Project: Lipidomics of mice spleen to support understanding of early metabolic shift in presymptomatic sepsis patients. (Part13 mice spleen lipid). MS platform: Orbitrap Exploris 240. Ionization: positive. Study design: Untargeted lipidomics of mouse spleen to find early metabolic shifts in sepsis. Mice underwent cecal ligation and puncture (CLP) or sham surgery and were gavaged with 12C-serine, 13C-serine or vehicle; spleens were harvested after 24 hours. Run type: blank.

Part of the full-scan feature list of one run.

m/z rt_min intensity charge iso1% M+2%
243.183 0.55 1.8e7 2 31 -
384.772 0.56 1.2e7 2 43 -
485.358 0.56 9.9e6 1 29 5
202.180 0.57 3.0e7 1 12 -
520.333 0.57 8.5e6 1 26 5
564.359 0.57 5.1e6 1 30 -
608.386 0.57 3.8e6 1 27 5
652.412 0.57 2.6e6 1 30 -
283.175 0.58 5.7e7 1 11 -
316.212 0.58 4.1e7 1 18 3
344.228 0.58 3.4e7 1 16 2
239.149 0.58 3.0e7 1 13 1
388.254 0.58 2.6e7 1 20 -
327.201 0.58 2.3e7 1 13 -
300.201 0.58 2.0e7 1 12 6
432.280 0.58 1.9e7 1 19 3
476.307 0.58 1.2e7 1 19 3
261.131 0.58 1.2e7 1 10 -
305.157 0.58 1.0e7 1 15 -
371.227 0.58 5.8e6 - - -
328.233 0.58 3.8e6 1 17 -
217.105 0.58 3.4e6 - - -
321.131 0.58 2.7e6 - - -
599.390 0.59 1.5e7 1 33 7
284.207 0.59 2.6e6 1 12 -
358.244 0.59 2.6e6 - - -
526.361 0.59 2.4e6 2 69 -
300.701 0.59 2.3e6 - - -
441.788 0.61 7.6e6 1 18 -
430.244 0.63 1.3e7 1 23 3
583.377 0.63 3.8e6 2 87 -
219.174 0.65 3.0e6 1 15 -
292.263 0.65 2.9e6 1 23 -
713.422 0.66 3.3e6 1 41 12
367.269 0.66 2.6e6 1 17 -
449.349 0.73 1.2e7 1 27 -
376.259 0.73 5.2e6 - - -
393.286 0.73 5.1e6 1 25 -
460.269 0.74 2.0e8 1 30 6
474.285 0.74 6.1e7 1 31 7
453.167 0.74 1.7e7 1 27 7
437.193 0.74 1.4e7 1 27 -
446.254 0.74 3.8e6 - - -
473.265 0.74 3.3e6 - - -
415.211 0.75 9.0e8 1 26 5
488.300 0.75 4.6e8 1 32 6
432.238 0.75 2.8e8 1 28 4
846.442 0.75 5.2e7 1 59 18
281.138 0.75 2.3e7 1 19 -
202.078 0.75 2.0e7 1 12 -
458.254 0.75 1.7e7 1 28 -
295.118 0.75 1.5e7 1 13 -
397.201 0.75 1.4e7 1 25 -
502.316 0.75 6.5e6 1 48 -
516.332 0.75 5.5e6 - - -
867.372 0.75 4.2e6 1 60 -
203.086 0.75 3.6e6 - - -
851.398 0.75 3.3e6 - - -
517.335 0.75 3.0e6 - - -
910.492 0.75 2.3e6 1 39 -
223.064 0.76 3.8e6 - - -
736.354 0.77 4.0e6 1 61 -
514.297 0.77 2.4e6 - - -
390.219 0.83 3.4e6 1 23 -
288.253 0.85 7.4e6 1 19 1
470.290 0.87 2.5e6 1 32 -
223.064 0.88 4.9e6 - - -
288.253 0.95 1.1e7 1 17 2
790.552 1.02 3.0e6 1 42 12
746.526 1.05 4.5e6 1 41 11
702.500 1.06 6.4e6 1 39 9
297.082 1.08 6.3e7 - - -
223.064 1.08 4.5e7 - - -
389.112 1.08 3.4e7 1 33 19
299.062 1.08 2.5e7 1 21 13
371.101 1.08 1.9e7 1 32 19
298.082 1.08 1.3e7 - - -
411.094 1.08 1.1e7 1 31 15
434.170 1.08 9.2e6 1 39 22
299.078 1.08 8.3e6 1 15 6
658.474 1.08 8.1e6 1 35 8
281.051 1.08 7.9e6 - - -
225.043 1.08 6.8e6 - - -
427.068 1.08 6.6e6 1 29 29
224.062 1.08 5.6e6 1 10 7
225.061 1.08 4.3e6 - - -
355.070 1.08 3.9e6 1 28 17
614.448 1.09 8.0e6 1 38 -
202.078 1.09 2.3e6 1 9 -
570.421 1.11 8.3e6 1 33 6
526.395 1.13 6.2e6 1 29 6
482.369 1.16 3.2e6 1 26 -
330.337 1.31 5.6e6 1 22 3
512.416 1.41 3.3e6 1 26 -
529.399 1.42 2.2e7 1 24 6
494.172 1.42 3.5e6 1 34 14
463.131 1.43 2.5e8 1 40 26
371.101 1.43 1.3e8 1 31 18
297.082 1.43 1.1e8 - - -
223.064 1.43 9.5e7 - - -
